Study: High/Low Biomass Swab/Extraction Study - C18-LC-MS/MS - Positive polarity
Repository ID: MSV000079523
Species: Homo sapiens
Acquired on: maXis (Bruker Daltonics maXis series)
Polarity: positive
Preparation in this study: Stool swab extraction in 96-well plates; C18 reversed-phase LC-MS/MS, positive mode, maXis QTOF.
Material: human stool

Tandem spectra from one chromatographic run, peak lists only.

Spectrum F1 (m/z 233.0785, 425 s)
strong (>30%): 233.0785 172.0953
medium (5-30%): 231.2176 204.8151 198.1299 188.1314 181.1000 175.0800 173.0986 163.0812 159.0868 158.0778 142.9832 135.1206 131.1315 130.0863 116.0510 96.0843
weak (<5%): 143.0379

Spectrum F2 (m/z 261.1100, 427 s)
strong (>30%): 261.1115
medium (5-30%): 248.7271 233.0777 221.1891 220.1407 213.0424 200.1248 186.1109 184.1069 159.0117 113.9659
weak (<5%): 250.0300 249.9640 247.0774

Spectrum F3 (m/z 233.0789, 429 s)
strong (>30%): 233.0796 172.0957
medium (5-30%): 200.1219 193.1716 190.1224 175.9652 173.0992 125.0876 91.0651 88.0491 87.0409
weak (<5%): 229.1575 216.0886 184.0821 176.1815 174.8303

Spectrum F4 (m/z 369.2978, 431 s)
strong (>30%): 369.2981
medium (5-30%): 324.3242
weak (<5%): 367.3687 367.2773 354.3738 331.8821 327.1938 325.3267 321.1656 309.0573 287.3184 275.2088 272.0483 268.2536 267.0834 263.0921 253.1964 205.0714 178.0974 133.0878 105.0321 97.1045

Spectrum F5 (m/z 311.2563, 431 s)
strong (>30%): 311.2546
medium (5-30%): 293.2908 281.1810 278.2192 276.2784 275.2516 275.1065 271.2029 266.7033 263.2308 259.1437 249.1789 205.0885 173.1598 167.1433 141.1279 137.1011 129.0703 121.1018 111.1228 111.0767 81.0703

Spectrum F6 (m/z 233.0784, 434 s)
strong (>30%): 233.0792
medium (5-30%): 173.1047 172.0961 167.0172 135.1160 111.1205 87.0420
weak (<5%): 216.1148 209.0622 164.1187 139.1108

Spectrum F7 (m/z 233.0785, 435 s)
strong (>30%): 233.0792
medium (5-30%): 217.1215 200.1162 191.0469 188.0742 173.0995 172.0980 156.9948 138.0670 114.0762 83.0840
weak (<5%): 220.1052 215.1456 215.0698 205.1880 190.1055 174.0766 172.1200

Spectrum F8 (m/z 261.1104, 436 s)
strong (>30%): 261.1095
medium (5-30%): 257.1566 245.2182 227.1556 225.1422 218.0424 201.1611 189.1309 151.1170 133.1037
weak (<5%): 241.1104 234.1047 147.9903 99.0458 95.0853

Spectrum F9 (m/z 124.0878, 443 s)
strong (>30%): 124.0864
medium (5-30%): 97.0750

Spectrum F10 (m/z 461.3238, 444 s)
strong (>30%): 461.3238
medium (5-30%): 425.3478 394.1886 381.3709 356.2134 349.2459 340.2169 313.2807 304.1691 269.2025 259.2395 259.1595 257.1501 215.1456 209.1053 200.1528 199.1218 181.0840 173.0995 153.0957 127.1439 119.0863

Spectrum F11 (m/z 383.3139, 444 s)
strong (>30%): 383.3138
medium (5-30%): 381.3913 381.3022 381.2583 381.2195 369.3876 368.3414 355.7783 348.2879 337.3113 331.2301 318.2715 237.1565 218.9474 215.0901 196.1869 195.1745 178.1105 173.0158 141.0758 107.0857 101.0623

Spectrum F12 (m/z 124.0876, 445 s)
strong (>30%): 124.0874
medium (5-30%): 124.1620 124.1155 124.0387 123.1120 123.0917
weak (<5%): 124.1399 123.8764 123.0568 122.8716

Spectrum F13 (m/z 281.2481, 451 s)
strong (>30%): 279.1308 263.2374 257.1565 246.1093 245.2253 223.0943 221.2304 211.2006 200.1246 199.1667 174.9696 159.1119 149.1292 137.1331 137.0945 133.1014 125.0942 123.1163 113.0951 112.1213 109.1000 85.0619

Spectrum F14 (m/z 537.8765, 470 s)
strong (>30%): 537.8794 535.3902 535.3440 529.8664 529.3651 526.8856 477.3389 417.2400 313.3113 283.2633 265.2512 257.2458 254.1388 247.2436 239.2330 232.1299 177.1137 153.1240 139.1109 133.0863 97.0997 89.0596

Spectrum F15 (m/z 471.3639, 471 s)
strong (>30%): 471.3648
medium (5-30%): 469.3403 467.1700 452.3289 450.4934 431.2986 407.2544 407.1019 367.3463 355.9922 341.2079 317.1448 257.1949 229.8984 188.1152 187.1195 177.1381 177.1111 171.0861 152.0913 121.0962 113.1057

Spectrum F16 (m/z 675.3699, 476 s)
strong (>30%): 675.3739
medium (5-30%): 673.4874 672.9337 672.9172 672.4703 672.4297 606.8909 556.4229 555.4269 463.3367 367.2248 365.1380 344.2448 337.1025 332.1395 283.1115 277.1749 214.1148 205.0715 193.0530 188.1754 161.1323

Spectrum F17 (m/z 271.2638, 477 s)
strong (>30%): 267.9649 256.8606 256.1187 255.1587 255.1206 235.2472 229.1608 227.1937 227.1278 224.1086 213.1530 191.2067 188.1209 173.1574 168.0882 163.1450 131.0840 125.0967 117.0902 109.1013 102.0683 85.0639

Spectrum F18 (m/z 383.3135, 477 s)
strong (>30%): 383.3160 338.3437
medium (5-30%): 381.2956 354.2357 340.1809 339.4039 339.3410 329.2148 316.1476 303.3060 280.0888 269.2944 254.1942 248.2134 223.2047 205.0119 181.1596 156.1418 155.1199 135.1163 125.1300 97.1006

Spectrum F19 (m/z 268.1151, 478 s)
strong (>30%): 268.1134 186.1106
medium (5-30%): 253.2220 249.1472 228.2408 225.1396 209.1000 189.1640 187.1160 185.1360 182.8867 177.1648 174.1241 172.0974 161.9663 157.1047 150.0681 142.9906 134.1151 132.0852 112.0743 101.0616

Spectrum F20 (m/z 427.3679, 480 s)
strong (>30%): 427.3633 367.3368 203.1783 154.1052 141.1031
medium (5-30%): 425.3725 425.3280 407.2985 368.3461 267.2359 236.1870 232.2164 229.1960 215.1796 189.1555 162.1382 153.1063 123.1146 121.0973 109.1032 98.0943 95.0853

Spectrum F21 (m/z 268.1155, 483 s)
strong (>30%): 268.1156 249.1438 208.0975 186.1122 172.0981 170.0526 101.0607
medium (5-30%): 251.1567 238.1312 223.1331 207.1349 201.0511 173.0994 164.8149 137.1342 121.1039 111.1197 111.0472 99.0774 97.1028 95.0814 87.0947

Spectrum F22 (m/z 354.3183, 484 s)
strong (>30%): 354.3161 332.3106 331.3042 129.0726
medium (5-30%): 349.3103 332.1912 314.2986 313.2941 297.1885 296.2912 254.1098 218.9213 198.9818 177.1568 147.0844 140.1518 135.1208 113.0797 101.0464 99.0605 98.0984 95.0892

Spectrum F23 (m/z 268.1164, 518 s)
strong (>30%): 268.1174 186.1136 172.1024
medium (5-30%): 261.0997 250.1496 249.1461 221.1448 187.0988 184.8896 178.0974 151.1391 141.1657 130.8495 112.0805 111.1164 109.1032 101.0604 98.9825 97.1064 95.0485 87.0480 81.0694

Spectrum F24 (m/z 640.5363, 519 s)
strong (>30%): 640.5344
medium (5-30%): 638.6266 638.5239 638.4677 624.5172 623.5166 597.3820 422.3536 391.2943 371.2313 355.2276 341.3377 337.1028 326.1157 310.2362 254.1419 253.2881 239.1172 222.1536 205.1056 138.1115 89.0585

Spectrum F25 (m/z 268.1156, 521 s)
strong (>30%): 268.1147 186.1120
medium (5-30%): 253.0791 251.0865 249.1567 228.0872 225.1063 223.1270 219.1034 187.1157 186.1487 173.1100 172.0981 164.0347 160.1166 158.9639 152.0422 109.1011 102.0601 98.9844 95.0852 87.0457

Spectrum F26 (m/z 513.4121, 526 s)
strong (>30%): 513.4117
medium (5-30%): 142.9391
weak (<5%): 511.4016 511.3642 510.3562 496.8260 386.9473 385.1581 381.3399 374.4296 370.1179 283.1479 282.1384 274.9283 267.1540 263.2016 249.0688 206.2317 197.0651 118.9714 117.0879 96.0493

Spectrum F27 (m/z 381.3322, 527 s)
strong (>30%): 381.3345
medium (5-30%): 338.3387 188.1122 170.0731 112.1140 99.0773 97.1043 93.0719
weak (<5%): 379.3694 379.2055 364.3036 364.2126 362.1628 322.1563 302.8284 203.0574 202.1151 195.1216 172.8640 171.0910 150.9873 136.0766

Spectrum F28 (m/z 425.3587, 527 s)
strong (>30%): 425.3589
weak (<5%): 423.1971 403.3473 395.2942 385.1785 384.3270 380.3578 365.1314 350.1676 326.2660 293.1231 287.2336 277.1808 269.2120 232.1313 202.1687 180.9848 175.0694 173.0130 147.0845 111.1183 86.0973

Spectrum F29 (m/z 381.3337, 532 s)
strong (>30%): 381.3362 336.3852 321.1731 161.1375 149.0931 94.0761
medium (5-30%): 379.3786 379.1928 365.3149 361.2866 348.2850 340.3533 338.3474 334.3063 287.2749 253.2315 213.0515 186.1057 172.1073 121.1019 111.1145 99.0855

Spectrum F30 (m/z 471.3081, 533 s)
strong (>30%): 471.3094 469.3815
medium (5-30%): 469.2961 453.3980 411.2168 357.2018 349.1724 307.1487 289.1043 288.2969 287.1840 285.2734 261.1119 257.1922 233.0750 231.1304 190.1279 175.1462 173.0999 164.9199 107.9952 104.9711

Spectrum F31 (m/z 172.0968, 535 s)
strong (>30%): 130.0639 99.0538 93.0587 87.0412
medium (5-30%): 146.0907

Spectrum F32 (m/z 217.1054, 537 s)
strong (>30%): 217.1054
medium (5-30%): 183.1017 175.1065 158.0905 144.1029 100.1152 90.9760
weak (<5%): 161.1095 135.0907

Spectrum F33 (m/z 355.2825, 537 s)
strong (>30%): 355.2820
medium (5-30%): 353.3483 353.2668 353.2369 338.3474 337.2825 337.2131 336.3083 312.2636 309.2837 290.9153 272.1073 270.2574 217.0806 212.1467 199.9645 185.8804 173.9692 172.0914 163.0027 160.0262 111.1123

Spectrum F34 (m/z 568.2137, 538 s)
strong (>30%): 337.1047 254.1009
medium (5-30%): 566.2846 566.0291 463.1695 447.2377 366.1548 339.1069 338.1087 337.1839 336.8225 320.7275 299.2656 294.1423 281.1743 267.1743 230.8733 226.9538 178.1000 172.0993 161.0843 121.0405

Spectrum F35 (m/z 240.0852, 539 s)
strong (>30%): 240.0853 186.2234 173.0996 172.0964 158.0831 105.0382
medium (5-30%): 223.1360 222.1719 222.1037 200.7693 198.1188 195.0996 181.0573 179.0990 174.1081 164.0781 163.0754 133.0863 126.0657 123.1186 107.0836 95.0795

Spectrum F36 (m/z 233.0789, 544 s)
strong (>30%): 233.0788
medium (5-30%): 190.8996 172.0964 87.0420 80.9486
weak (<5%): 217.1422 217.1011 216.1472 210.8341 204.1244 191.9027 180.9236 177.1038 174.1003 173.0955 173.0160 172.1279 156.9999 133.0327 86.0956

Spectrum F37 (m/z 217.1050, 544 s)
strong (>30%): 217.1051
medium (5-30%): 175.1118 175.0592 160.0840 157.0846 144.9921 144.1005 131.0838 101.0624 101.0324 90.9779 87.0502 80.9450

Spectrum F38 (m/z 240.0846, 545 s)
strong (>30%): 240.0845 173.1049 172.0969 164.0795 138.0671 113.0847 93.0740
medium (5-30%): 232.1832 202.0985 199.9786 186.2194 183.0963 179.0938 177.1011 172.0132 163.0804 158.0755 149.0735 131.0838

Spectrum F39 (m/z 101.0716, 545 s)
strong (>30%): 101.0709
medium (5-30%): 101.1363 101.1090 100.5055

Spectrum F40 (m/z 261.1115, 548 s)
strong (>30%): 259.2847 259.1630 256.7904 245.1033 227.9974 212.0108 196.8756 174.0689 165.0576 160.0942 131.0816 123.9363 102.0663 100.0218 90.9723 86.0606
medium (5-30%): 136.0213

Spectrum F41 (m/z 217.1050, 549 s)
strong (>30%): 217.1057
medium (5-30%): 215.0846 214.1264 202.0194 192.9619 189.1393 189.1065 176.1131 175.1066 164.1241 161.0591 160.0917 160.0539 159.0995 158.0796 109.0742 97.0751 90.9780 80.9487

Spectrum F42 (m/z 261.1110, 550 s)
strong (>30%): 261.1138
medium (5-30%): 233.8978 222.1807 184.0982 140.8681
weak (<5%): 244.1172 232.7438 231.9498 220.1523 217.0687 216.1557 209.1513 199.1162 186.1115 174.1028 146.1241 111.0409 109.1031 108.0445 101.0643 96.9398

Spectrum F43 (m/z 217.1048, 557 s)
strong (>30%): 217.1025
medium (5-30%): 188.1123 186.7812 177.1141 176.0389 161.8293 159.0867 158.0773 148.0869 136.0883 130.0840 124.0844 103.0527 90.9778 80.9485

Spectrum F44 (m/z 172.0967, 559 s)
strong (>30%): 172.0986 171.0612
medium (5-30%): 172.1330 171.1458 171.0996

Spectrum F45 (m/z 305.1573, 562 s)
strong (>30%): 305.1585
medium (5-30%): 303.1579 277.1748 262.8343 258.1270 249.1319 243.1617 237.1017 235.2318 205.1199 203.1088 186.0974 184.9141 179.0672 149.0226 137.0831 126.0881 101.0624
weak (<5%): 279.1577 239.0343

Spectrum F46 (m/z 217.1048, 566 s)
strong (>30%): 217.1046
medium (5-30%): 201.1442 200.0769 195.1385 190.1220 185.0843 184.1010 174.1055 159.9809 158.0742 140.0693 135.0930 125.1143 101.0603 80.9450

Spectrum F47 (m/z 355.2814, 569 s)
strong (>30%): 355.2817
medium (5-30%): 353.3486 353.2963 353.0834 352.9713 320.2538 312.2422 311.1576 309.2836 297.2841 288.9854 277.1943 259.2427 249.2540 226.9476 217.0834 184.8887 182.1933 172.1643 139.1390 90.9759 82.9463

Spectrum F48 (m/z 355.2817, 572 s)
strong (>30%): 355.2824
medium (5-30%): 353.3603 353.3484 353.2558 353.1992 338.4040 321.0548 316.3060 314.0612 284.1724 270.1265 265.1274 224.9661 218.0863 216.0912 163.0355 162.9974 147.0533 131.0723 115.1276 101.0803 90.9740

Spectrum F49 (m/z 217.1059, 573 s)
strong (>30%): 217.1051
medium (5-30%): 212.2131 188.1314 179.1202 174.1316 172.0931 171.0834 161.0816 158.0824 110.0605 107.0733 106.0860 90.9813 80.9467

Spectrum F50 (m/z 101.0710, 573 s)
strong (>30%): 101.0707
medium (5-30%): 78.8956

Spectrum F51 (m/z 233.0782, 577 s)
strong (>30%): 233.0810 172.0992
medium (5-30%): 205.1652 197.1516 192.1339 190.9041 189.1145 186.9009 186.1162 176.1498 174.0949 173.0912 172.1252 165.9193 150.0825 133.0739 130.0931 124.0889 104.0055 87.0446

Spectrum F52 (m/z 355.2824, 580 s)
strong (>30%): 355.2820
medium (5-30%): 353.3537 353.2907 353.2028 337.2893 324.3871 321.3184 310.8875 290.2574 283.1677 267.2715 267.2292 253.1233 234.0893 220.1021 217.0803 193.0002 190.9039 184.8921 112.0740 99.1229 80.9485

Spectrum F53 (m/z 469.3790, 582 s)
strong (>30%): 469.3792 467.4051
medium (5-30%): 467.5486 466.5647 452.3779 427.3616 426.3101 423.3310 402.1872 355.1153 343.7654 342.2005 323.7827 296.0106 287.1754 223.0887 184.8952 172.0993 171.9976 125.0833 109.1033 101.0704

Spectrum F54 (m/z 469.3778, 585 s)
strong (>30%): 469.3765 467.4061
medium (5-30%): 425.1734 423.2570 399.3887 376.3442 354.8004 287.1747 287.0656 286.8467 283.0476 269.1081 268.1729 261.1093 216.0799 184.8915 180.9851 173.1048 158.9615 134.9636 104.9709 90.9760

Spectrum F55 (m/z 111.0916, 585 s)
strong (>30%): 111.0924
weak (<5%): 88.8776

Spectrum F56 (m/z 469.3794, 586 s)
strong (>30%): 469.3763 467.4099
medium (5-30%): 467.4800 467.3658 467.2751 423.2448 422.3540 371.3128 355.0780 342.0645 338.1194 330.0088 292.8891 284.8369 271.9894 233.9225 219.1774 184.8898 172.0994 164.0834 135.0608 104.9731

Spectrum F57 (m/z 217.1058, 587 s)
strong (>30%): 217.1038
medium (5-30%): 202.1128 183.1179 175.0988 175.0698 174.0926 172.1072 171.0863 160.1118 157.0872 137.1064 101.0564 90.9790 82.9446

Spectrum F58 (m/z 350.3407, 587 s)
strong (>30%): 350.3428
medium (5-30%): 348.3330 334.2953 333.2996 327.1904 321.3112 317.2443 269.1247 266.1908 262.1901 261.0067 252.8835 240.2131 216.9281 213.0194 205.1171 184.8952 174.1319 151.1001 113.1334 109.0971 95.0854

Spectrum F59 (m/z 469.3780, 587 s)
strong (>30%): 469.3796
medium (5-30%): 467.4062 467.3607 467.2885 467.2303 422.3618 377.3208 338.9641 287.1750 261.1062 254.0956 252.8801 250.9930 245.1530 235.0823 226.9500 206.1319 200.9582 189.0299 154.0568 132.9914 128.9528

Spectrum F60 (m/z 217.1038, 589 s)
strong (>30%): 217.1038
medium (5-30%): 200.1218 183.1310 177.1119 177.0798 176.0864 175.0984 174.0791 172.0938 161.0967 160.1090 158.1178 148.9807 148.9301 144.1027 142.0480 135.0744 122.0619 90.9759 82.9427 80.9510
weak (<5%): 152.8449

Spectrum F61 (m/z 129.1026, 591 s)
strong (>30%): 129.1009
weak (<5%): 84.9684

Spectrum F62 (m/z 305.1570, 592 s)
strong (>30%): 305.1571
medium (5-30%): 303.1511 302.7980 290.8578 289.0669 282.0453 260.1562 258.8175 258.1047 248.1475 246.1659 236.1017 204.1132 189.9386 186.0893 185.1034 166.1091 160.9078 138.9071 82.9428
weak (<5%): 289.2765 191.0967

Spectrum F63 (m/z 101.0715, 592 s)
strong (>30%): 101.0703
medium (5-30%): 83.8725
weak (<5%): 77.8450
